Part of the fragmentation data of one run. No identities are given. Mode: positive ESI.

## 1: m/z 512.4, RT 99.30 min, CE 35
m/z	rel_int
495.5	100
494.8	39
463.4	13
346.0	8
389.3	7
300.9	4
481.3	3

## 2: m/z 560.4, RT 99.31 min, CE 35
m/z	rel_int
543.3	100
425.0	47
407.6	27
487.8	22
411.3	18
511.5	18
346.9	10
423.4	9
339.4	9
267.4	8

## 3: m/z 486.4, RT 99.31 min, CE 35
m/z	rel_int
423.4	100
437.5	100
440.1	62
441.4	21
396.5	19
450.8	19
398.5	15
355.3	13
433.5	13
315.3	11

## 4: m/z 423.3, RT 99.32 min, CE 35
m/z	rel_int
279.3	100
261.2	40
297.3	26
405.1	18
221.1	17
413.6	17
163.5	14
243.4	11
317.5	11
122.6	10

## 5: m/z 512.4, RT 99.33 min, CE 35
m/z	rel_int
495.3	100
463.3	6
177.0	6
481.7	5
301.2	4
287.1	4
344.5	3
503.9	3
259.4	3
312.4	3

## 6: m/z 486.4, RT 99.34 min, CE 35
m/z	rel_int
455.2	100
440.2	64
468.8	62
423.2	44
451.3	37
284.4	22
419.0	18
315.1	18
452.0	13
437.9	12

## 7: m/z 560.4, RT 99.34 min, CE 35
m/z	rel_int
543.4	100
445.1	9
403.1	8
449.4	6
425.3	6
411.6	5
519.6	5
407.6	5
269.2	4
337.5	4

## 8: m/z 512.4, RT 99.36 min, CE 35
m/z	rel_int
495.3	100
390.9	3
481.3	3
451.5	3

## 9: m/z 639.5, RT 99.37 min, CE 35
m/z	rel_int
440.6	100
439.5	80
411.5	75
468.5	71
412.6	32
484.9	31
467.6	30
486.4	28
457.5	23
390.5	20

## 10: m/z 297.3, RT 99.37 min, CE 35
m/z	rel_int
263.2	100
281.2	76
239.0	30
245.1	13
197.1	10
207.2	8
211.2	7
164.9	6
282.4	5
139.0	5

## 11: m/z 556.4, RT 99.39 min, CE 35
m/z	rel_int
539.5	100
538.8	11
371.2	5
435.0	5
451.1	4
301.1	4
257.1	3
409.4	3
537.9	2

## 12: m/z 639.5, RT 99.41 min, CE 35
m/z	rel_int
412.4	100
440.5	62
467.4	61
622.5	57
468.5	53
486.3	28
439.6	26
542.3	23
429.0	19
487.5	17

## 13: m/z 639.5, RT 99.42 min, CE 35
m/z	rel_int
468.5	100
412.5	71
411.5	42
467.4	27
390.5	27
440.5	25
486.2	23
622.7	20
439.4	19
430.1	18

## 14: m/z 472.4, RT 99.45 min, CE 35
m/z	rel_int
423.5	100
455.1	24
353.3	19
441.3	7

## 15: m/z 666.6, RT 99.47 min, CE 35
m/z	rel_int
649.4	100
352.4	83
481.5	68
620.6	56
648.1	51
552.6	50
535.4	40
631.5	36
261.6	35
578.9	33

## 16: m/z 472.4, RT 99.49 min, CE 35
m/z	rel_int
423.4	100
455.4	26
353.3	24
441.3	17
454.7	7
426.3	3
430.5	2
395.9	2

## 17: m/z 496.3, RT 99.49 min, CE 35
m/z	rel_int
478.4	100
184.0	59
479.2	14
300.8	11
465.3	10
352.4	7
169.1	7
257.3	7
315.3	6
327.6	6

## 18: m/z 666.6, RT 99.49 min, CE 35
m/z	rel_int
635.4	100
448.2	65
649.2	45
648.2	41
554.5	40
615.5	40
513.0	38
421.6	37
587.3	34
578.4	32

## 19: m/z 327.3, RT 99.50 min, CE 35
m/z	rel_int
310.3	100
155.2	38
282.3	30
297.2	19
156.0	18
100.0	9
220.4	8
250.7	7
254.0	6
227.0	6

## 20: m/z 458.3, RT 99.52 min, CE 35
m/z	rel_int
423.4	100
440.3	63
441.2	51
275.1	12
203.0	12
144.8	9
295.4	7
339.0	6
205.0	6
428.6	5

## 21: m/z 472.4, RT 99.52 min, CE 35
m/z	rel_int
423.4	100
455.3	21
441.1	12
353.2	9
305.2	5
341.3	4
323.0	4
454.2	3
426.4	3
344.3	3

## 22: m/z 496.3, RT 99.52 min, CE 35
m/z	rel_int
478.4	100
184.0	54
327.1	17
479.2	15
465.4	11
454.7	7
382.4	4
477.3	4
467.4	4
283.3	4

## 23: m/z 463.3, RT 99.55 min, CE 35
m/z	rel_int
319.3	100
375.4	37
445.4	24
291.3	23
427.4	10
396.2	9
214.2	8
364.7	7
355.4	7
307.4	4

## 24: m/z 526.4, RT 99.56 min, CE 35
m/z	rel_int
509.3	100
495.3	30
327.3	9
508.1	5
477.3	4
510.0	3
433.2	3
491.0	3
375.2	2
195.2	2

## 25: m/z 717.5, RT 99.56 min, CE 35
m/z	rel_int
700.4	100
545.3	71
699.6	48
685.7	43
335.7	35
565.5	30
601.3	30
348.4	26
544.3	25
274.1	25

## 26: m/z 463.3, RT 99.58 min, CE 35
m/z	rel_int
319.3	100
375.3	57
291.4	31
263.0	30
227.1	15
431.6	12
309.2	11
445.2	11
295.2	11
213.2	9

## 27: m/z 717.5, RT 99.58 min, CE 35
m/z	rel_int
699.4	100
601.4	97
545.3	48
700.3	36
600.3	22
405.7	18
572.0	14
650.4	12
543.6	11
583.5	11

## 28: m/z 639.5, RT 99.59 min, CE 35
m/z	rel_int
413.4	100
486.2	93
412.3	66
469.5	60
467.4	59
487.5	57
468.7	57
411.4	53
441.5	53
543.7	49

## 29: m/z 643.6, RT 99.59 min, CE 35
m/z	rel_int
463.3	100
625.3	92
643.8	55
458.5	40
607.1	35
433.3	29
469.6	29
569.4	22
550.3	20
415.3	18

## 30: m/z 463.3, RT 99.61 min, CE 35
m/z	rel_int
319.2	100
375.4	43
291.3	30
445.3	9
369.3	8
263.2	8
366.4	7
417.3	6
347.4	5
447.3	5

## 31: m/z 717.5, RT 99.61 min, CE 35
m/z	rel_int
545.4	100
601.4	96
699.6	58
700.4	27
426.4	17
374.4	15
528.4	14
517.4	12
308.3	11
573.6	10

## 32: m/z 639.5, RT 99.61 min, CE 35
m/z	rel_int
469.6	100
441.5	83
413.5	81
486.6	69
468.7	64
411.5	55
440.8	55
487.3	52
412.5	42
497.3	35

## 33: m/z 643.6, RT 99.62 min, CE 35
m/z	rel_int
374.7	100
608.1	98
625.2	87
463.4	64
585.3	58
593.2	54
626.4	45
466.4	42
562.3	40
594.5	34

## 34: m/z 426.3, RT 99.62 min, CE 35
m/z	rel_int
408.4	100
382.5	35
407.5	26
377.3	23
409.1	18
362.3	15
230.4	13
397.1	12
283.2	12
365.3	11

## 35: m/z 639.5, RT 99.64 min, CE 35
m/z	rel_int
467.5	100
411.5	61
439.5	56
485.3	35
429.0	19
484.7	18
541.4	18
457.0	7
389.1	4
621.1	3

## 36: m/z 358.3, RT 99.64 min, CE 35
m/z	rel_int
312.3	100
271.2	99
340.3	65
341.2	19
295.4	10
313.2	3
240.3	3
291.3	2

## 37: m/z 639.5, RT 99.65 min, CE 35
m/z	rel_int
469.4	100
468.3	96
412.4	66
413.5	54
440.6	43
441.5	37
486.3	36
487.4	35
411.4	29
623.5	24

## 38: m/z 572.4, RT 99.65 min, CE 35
m/z	rel_int
423.3	100
554.4	34
441.4	34
553.6	15
353.3	11
372.4	10
555.4	7
334.4	6
528.7	6
505.3	6

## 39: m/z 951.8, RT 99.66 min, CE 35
m/z	rel_int
779.7	100
723.8	59
853.7	19
797.2	10
905.8	7
523.8	7
446.6	6
482.0	6
752.0	5
649.1	5

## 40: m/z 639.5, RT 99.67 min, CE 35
m/z	rel_int
467.5	100
411.4	78
439.5	56
485.2	40
457.1	15
429.3	13
541.4	13
484.5	7
456.3	4
621.5	2

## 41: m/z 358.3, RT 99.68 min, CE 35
m/z	rel_int
271.2	100
312.3	87
340.3	73
341.4	25
295.4	11
339.6	7
240.4	4
269.3	4
215.3	4
309.3	3

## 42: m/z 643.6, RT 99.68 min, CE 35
m/z	rel_int
624.8	100
581.7	68
555.3	52
470.9	49
594.3	41
442.8	31
585.6	23
463.5	22
494.3	18
418.2	18

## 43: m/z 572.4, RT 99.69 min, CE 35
m/z	rel_int
423.4	100
441.4	24
554.5	23
553.7	21
555.3	8
353.3	7
548.7	7
537.1	7
442.7	7
494.3	5

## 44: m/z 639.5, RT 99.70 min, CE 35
m/z	rel_int
467.5	100
439.4	81
411.4	73
485.4	44
429.1	26
541.5	24
457.1	23
484.8	8
621.5	7
389.3	5

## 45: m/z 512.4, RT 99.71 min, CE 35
m/z	rel_int
495.4	100
494.1	12
481.1	8
300.5	5
327.1	5
220.9	3
467.3	3
381.1	2
270.3	2

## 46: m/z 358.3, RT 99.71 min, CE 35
m/z	rel_int
271.3	100
312.3	94
340.4	73
341.4	19
295.4	11
240.2	4
298.2	3
308.9	3
257.4	2

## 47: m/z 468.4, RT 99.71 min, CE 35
m/z	rel_int
451.3	100

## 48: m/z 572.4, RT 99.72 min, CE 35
m/z	rel_int
423.4	100
553.8	25
441.3	14
554.6	12
555.3	6
473.2	5
313.3	4
353.4	4
481.1	4
525.4	3

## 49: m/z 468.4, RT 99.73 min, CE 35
m/z	rel_int
451.2	100

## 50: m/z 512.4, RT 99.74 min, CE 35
m/z	rel_int
495.4	100
494.6	5
481.2	5
463.4	3
176.9	2
327.4	2

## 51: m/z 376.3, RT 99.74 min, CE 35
m/z	rel_int
166.0	100
358.3	23
120.1	11
223.3	4
330.1	4
170.9	3
243.2	3
278.2	2
149.7	2

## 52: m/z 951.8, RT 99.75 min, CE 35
m/z	rel_int
779.8	100
723.8	89
751.9	40
936.1	9
935.5	6
821.2	6
853.8	6
797.6	5
697.4	4
879.4	4

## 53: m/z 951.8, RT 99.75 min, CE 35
m/z	rel_int
935.3	100
723.8	74
752.9	69
724.9	64
779.8	55
780.5	49
781.1	30
937.0	14
549.0	13
431.3	12

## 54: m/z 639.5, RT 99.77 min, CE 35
m/z	rel_int
468.6	100
440.4	99
467.5	94
439.5	85
411.5	64
412.5	60
486.4	51
485.5	31
457.0	25
430.1	18

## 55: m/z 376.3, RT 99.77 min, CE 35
m/z	rel_int
166.0	100
358.1	41
120.0	25
329.9	17
307.1	6
341.0	4
327.0	3
177.0	2
305.4	2
359.2	2

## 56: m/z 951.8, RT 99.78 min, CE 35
m/z	rel_int
723.8	100
779.9	48
751.8	41
936.0	7
797.5	5
934.6	5
933.8	4
847.5	4
852.8	3
337.3	3

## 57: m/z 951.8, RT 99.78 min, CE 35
m/z	rel_int
935.4	100
752.9	97
780.8	79
779.7	63
724.8	59
936.9	42
752.0	40
934.5	33
723.9	28
831.5	23

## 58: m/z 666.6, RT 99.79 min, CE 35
m/z	rel_int
439.6	100
467.4	100
649.7	82
495.7	60
512.9	56
484.9	40
340.8	35
323.3	34
537.4	34
625.6	34

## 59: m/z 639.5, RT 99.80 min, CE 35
m/z	rel_int
440.4	100
468.6	82
439.4	70
467.5	61
412.5	57
411.4	46
485.7	30
457.3	29
458.3	27
486.4	24

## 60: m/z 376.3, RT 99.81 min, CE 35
m/z	rel_int
166.0	100
358.1	22
120.0	17
330.0	13

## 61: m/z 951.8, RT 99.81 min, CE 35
m/z	rel_int
752.9	100
724.8	97
780.8	74
935.2	69
723.7	59
779.7	55
751.9	22
697.6	13
798.5	13
936.8	12

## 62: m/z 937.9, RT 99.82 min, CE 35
m/z	rel_int
417.2	100
431.2	25
685.3	24
891.7	23
309.0	23
571.8	20
365.0	18
919.5	16
875.3	14
293.3	14

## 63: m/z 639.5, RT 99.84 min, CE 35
m/z	rel_int
467.5	100
439.4	99
440.5	68
411.4	64
468.5	60
485.2	48
412.5	27
458.1	23
486.3	21
457.1	21

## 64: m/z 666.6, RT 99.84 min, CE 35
m/z	rel_int
648.6	100
578.5	83
609.5	69
626.2	66
554.9	55
624.7	50
327.1	47
308.6	47
335.4	41
597.2	32

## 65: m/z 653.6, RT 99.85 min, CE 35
m/z	rel_int
635.2	100
481.5	100
425.3	71
453.4	64
537.4	46
371.4	34
383.3	33
599.7	31
353.3	28
635.9	28

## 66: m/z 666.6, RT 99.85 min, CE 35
m/z	rel_int
467.4	100
649.7	87
513.3	61
457.4	60
495.4	58
341.4	47
645.7	44
419.4	43
389.1	34
578.0	31

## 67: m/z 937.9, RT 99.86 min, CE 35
m/z	rel_int
431.0	100
417.3	98
919.9	55
449.4	34
885.1	32
920.7	28
389.4	28
873.8	25
629.4	23
808.8	21

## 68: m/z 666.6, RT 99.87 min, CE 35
m/z	rel_int
648.5	100
630.8	80
649.6	73
578.6	56
309.9	38
602.9	33
336.7	30
635.4	28
403.9	27
412.2	27

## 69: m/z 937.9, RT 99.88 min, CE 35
m/z	rel_int
417.1	100
920.1	77
431.3	36
920.8	32
501.2	32
793.5	28
893.7	26
333.0	25
901.9	24
433.4	18

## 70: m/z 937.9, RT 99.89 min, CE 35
m/z	rel_int
417.2	100
431.1	75
433.5	26
670.0	25
709.6	23
742.3	22
626.7	21
624.6	20
902.6	18
529.6	16

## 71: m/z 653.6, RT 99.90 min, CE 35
m/z	rel_int
635.5	100
425.4	44
481.5	41
383.3	34
453.4	30
323.2	15
401.3	14
447.3	12
369.1	10
355.4	10

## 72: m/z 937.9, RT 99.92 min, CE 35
m/z	rel_int
417.3	100
431.2	84
435.1	66
920.6	60
849.9	50
775.1	41
418.2	39
754.4	31
786.9	28
809.8	26

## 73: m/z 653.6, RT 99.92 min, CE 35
m/z	rel_int
635.6	100
425.3	50
383.3	30
453.2	22
537.5	16
443.4	15
389.3	15
599.8	12
200.9	10
481.5	10

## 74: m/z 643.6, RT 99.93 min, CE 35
m/z	rel_int
523.2	100
626.6	36
627.4	35
353.3	21
261.4	21
471.9	19
601.4	18
225.1	18
327.4	17
419.3	17

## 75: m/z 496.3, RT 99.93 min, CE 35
m/z	rel_int
478.5	100
184.1	86
465.4	13
283.0	10
396.5	8
479.3	6
314.2	4
249.4	4
412.2	3
440.6	3

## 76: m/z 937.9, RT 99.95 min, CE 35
m/z	rel_int
658.6	100
417.1	90
431.1	84
432.2	43
685.8	39
868.0	36
903.2	28
619.7	26
449.4	25
922.1	21

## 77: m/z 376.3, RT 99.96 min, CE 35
m/z	rel_int
166.0	100
167.0	71
359.2	30
120.0	29
331.0	15
358.3	11
120.9	9
330.0	6
195.1	4
335.3	3

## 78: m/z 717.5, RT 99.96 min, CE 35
m/z	rel_int
699.5	100
489.4	96
545.6	52
700.3	41
601.5	40
698.8	34
517.5	32
488.7	17
573.5	13
633.2	10

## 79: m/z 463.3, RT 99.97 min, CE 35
m/z	rel_int
319.3	100
375.3	78
445.4	26
291.3	16
446.3	4
429.3	4
411.3	4
263.4	4
208.5	4
201.2	4

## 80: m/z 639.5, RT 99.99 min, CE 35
m/z	rel_int
468.5	100
469.5	66
467.7	37
412.4	29
440.5	26
486.3	24
413.6	18
441.4	17
411.4	15
487.1	15

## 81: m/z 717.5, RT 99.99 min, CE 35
m/z	rel_int
699.3	100
489.6	89
545.5	76
601.5	57
517.5	47
700.4	47
573.3	24
488.9	13
593.5	9
596.5	8

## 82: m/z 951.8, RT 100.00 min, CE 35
m/z	rel_int
724.6	100
725.8	77
936.4	34
781.8	28
780.6	26
753.9	20
753.1	15
937.9	14
702.9	14
432.3	7

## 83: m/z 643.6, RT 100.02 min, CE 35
m/z	rel_int
470.9	100
625.8	94
463.3	77
625.1	42
608.5	40
469.7	39
488.2	34
643.8	32
367.1	30
468.6	28

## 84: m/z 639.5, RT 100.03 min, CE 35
m/z	rel_int
469.5	100
468.4	77
487.1	38
485.7	27
413.5	24
467.5	24
412.5	24
440.1	17
441.4	17
430.1	12

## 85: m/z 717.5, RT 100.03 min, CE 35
m/z	rel_int
489.4	100
699.4	98
545.5	40
601.5	27
700.3	17
573.4	13
517.5	10
544.8	9
434.3	8
701.6	6

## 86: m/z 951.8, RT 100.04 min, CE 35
m/z	rel_int
725.8	100
724.8	47
781.9	25
936.4	20
752.9	13
723.8	11
780.7	11
753.8	7
937.9	6
831.3	6

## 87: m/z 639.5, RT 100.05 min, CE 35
m/z	rel_int
467.6	100
411.4	31
485.3	27
439.5	10
429.1	9
484.6	9
457.2	4
507.3	2

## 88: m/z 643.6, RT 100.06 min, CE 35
m/z	rel_int
470.6	100
471.6	95
633.9	81
469.5	71
246.3	68
463.6	61
292.0	53
487.9	49
388.2	47
258.7	47

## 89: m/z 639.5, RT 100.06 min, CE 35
m/z	rel_int
469.5	100
468.5	84
412.5	35
467.7	34
487.2	30
413.4	22
486.2	20
411.4	16
485.3	12
440.5	9

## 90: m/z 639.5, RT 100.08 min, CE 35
m/z	rel_int
467.5	100
411.4	32
485.1	30
429.1	8
439.5	7
484.5	5

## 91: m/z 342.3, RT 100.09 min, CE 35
m/z	rel_int
324.2	100
132.0	62
296.0	34
293.4	5
314.3	2

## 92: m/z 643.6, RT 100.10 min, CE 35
m/z	rel_int
625.7	100
471.5	40
470.5	39
469.5	35
463.2	32
415.5	30
615.5	19
486.3	18
544.7	18
487.0	16

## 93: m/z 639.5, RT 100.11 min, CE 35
m/z	rel_int
467.5	100
411.5	33
485.1	31
429.2	5
439.6	4

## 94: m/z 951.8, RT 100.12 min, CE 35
m/z	rel_int
723.8	100
779.7	21
936.0	6
751.8	4
935.4	2

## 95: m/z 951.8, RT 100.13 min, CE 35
m/z	rel_int
725.7	100
724.8	53
936.6	15
781.9	13
723.9	10
937.9	10
832.6	9
935.8	9
780.9	7
831.8	5

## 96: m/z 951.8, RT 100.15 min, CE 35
m/z	rel_int
723.7	100
779.8	27
935.7	5

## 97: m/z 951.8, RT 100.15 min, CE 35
m/z	rel_int
724.8	100
723.7	46
780.7	29
935.3	16
936.9	12
779.8	8
831.4	7
787.7	4
445.5	3
463.6	2

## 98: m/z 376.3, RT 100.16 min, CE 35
m/z	rel_int
166.1	100
358.1	32
120.0	28
330.0	12
148.9	2

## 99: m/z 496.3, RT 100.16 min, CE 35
m/z	rel_int
478.4	100
184.1	74
479.3	10
465.4	5
451.4	5
419.4	4
283.3	4
436.5	3
458.2	3
435.2	2

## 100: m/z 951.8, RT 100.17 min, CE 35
m/z	rel_int
723.7	100
779.9	25
935.9	7
724.3	3
587.2	3
920.1	3
408.6	2
694.7	2

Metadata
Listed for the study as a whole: food metagenome, blank sample
Mass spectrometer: LTQ-FT (Thermo Fisher Scientific)
Sample: organism: food metagenome; food: Cheese (Parmesan)
Project: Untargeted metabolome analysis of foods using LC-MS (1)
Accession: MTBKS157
